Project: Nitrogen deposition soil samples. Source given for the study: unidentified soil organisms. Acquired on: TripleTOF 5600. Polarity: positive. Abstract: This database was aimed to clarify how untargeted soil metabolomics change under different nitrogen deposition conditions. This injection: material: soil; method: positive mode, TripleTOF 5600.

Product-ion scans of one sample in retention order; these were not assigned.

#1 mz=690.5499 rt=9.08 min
```text
1. 204.086(1000)
2. 126.055(185)
3. 186.077(136)
4. 168.066(114)
5. 138.056(111)
6. 487.468(64)
7. 409.195(40)
8. 409.336(40)
```

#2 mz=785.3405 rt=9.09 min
```text
1. 557.205(1000)
2. 785.340(725)
3. 767.336(568)
4. 291.019(231)
5. 445.118(189)
6. 193.122(117)
7. 202.965(112)
8. 565.380(102)
9. 497.324(89)
10. 335.221(86)
11. 515.330(81)
12. 749.313(74)
13. 167.105(69)
14. 153.092(66)
15. 287.198(64)
16. 479.314(62)
17. 247.172(60)
18. 265.183(59)
```

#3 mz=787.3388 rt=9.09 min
```text
1. 559.202(1000)
2. 787.338(850)
3. 769.323(699)
4. 293.015(193)
5. 447.117(167)
6. 204.962(130)
7. 497.326(105)
8. 558.214(105)
9. 167.107(98)
10. 547.355(93)
11. 193.122(83)
12. 287.205(82)
13. 335.222(73)
14. 305.209(69)
15. 751.309(68)
16. 515.338(63)
17. 751.333(61)
18. 337.237(61)
```

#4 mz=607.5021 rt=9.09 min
```text
1. 177.055(1000)
2. 589.408(719)
3. 590.434(215)
4. 572.429(147)
5. 571.476(147)
6. 145.030(107)
7. 294.243(82)
8. 589.540(66)
9. 590.464(50)
```

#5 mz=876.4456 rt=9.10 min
```text
1. 785.351(1000)
2. 557.207(632)
3. 557.184(629)
4. 767.284(494)
5. 445.111(452)
6. 785.325(400)
7. 785.391(400)
8. 721.551(383)
9. 841.626(207)
10. 193.124(198)
11. 767.328(196)
12. 439.291(150)
13. 330.159(130)
14. 291.014(61)
```

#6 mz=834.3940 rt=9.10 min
```text
1. 834.388(1000)
2. 785.337(855)
3. 557.203(845)
4. 767.329(559)
5. 445.115(139)
6. 291.019(107)
7. 335.222(62)
8. 193.121(53)
9. 515.334(48)
10. 497.325(45)
11. 565.370(43)
12. 305.212(41)
13. 749.319(38)
14. 202.966(35)
```

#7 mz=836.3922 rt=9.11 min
```text
1. 836.394(1000)
2. 787.342(890)
3. 559.206(815)
4. 769.332(543)
5. 447.118(119)
6. 293.018(86)
7. 335.223(60)
8. 193.123(54)
9. 557.204(47)
10. 305.213(46)
11. 558.212(46)
12. 515.340(43)
13. 497.328(40)
14. 751.324(39)
15. 565.375(38)
16. 153.092(37)
```

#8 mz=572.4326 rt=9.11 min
```text
1. 554.478(1000)
2. 536.464(285)
3. 282.282(171)
4. 264.272(156)
5. 278.212(94)
6. 314.229(89)
7. 265.249(81)
8. 89.062(69)
9. 537.413(63)
10. 536.492(58)
11. 300.298(58)
12. 296.219(50)
13. 555.409(49)
14. 518.474(47)
15. 191.179(46)
16. 283.263(42)
```

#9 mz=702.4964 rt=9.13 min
```text
1. 666.599(1000)
2. 385.330(284)
3. 667.609(250)
4. 384.326(240)
5. 402.356(200)
6. 401.353(186)
7. 684.612(135)
8. 386.341(82)
9. 685.624(72)
10. 702.497(40)
```

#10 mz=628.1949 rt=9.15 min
```text
1. 355.070(1000)
2. 371.101(683)
3. 266.999(371)
4. 281.051(279)
5. 341.021(266)
6. 223.064(227)
7. 445.120(201)
8. 429.095(134)
9. 207.032(127)
10. 73.048(88)
11. 593.447(51)
12. 149.046(43)
```

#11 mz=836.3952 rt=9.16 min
```text
1. 836.386(1000)
2. 787.344(493)
3. 559.201(390)
4. 769.327(286)
5. 787.301(113)
6. 558.208(57)
7. 447.114(56)
8. 787.396(52)
9. 293.017(51)
10. 545.195(43)
11. 193.122(38)
12. 557.208(38)
13. 185.119(34)
14. 335.222(34)
15. 447.133(29)
16. 559.249(27)
17. 167.105(27)
18. 834.387(27)
```

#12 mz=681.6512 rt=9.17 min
```text
1. 645.625(1000)
2. 681.645(562)
3. 381.383(285)
4. 663.639(214)
5. 364.356(92)
```
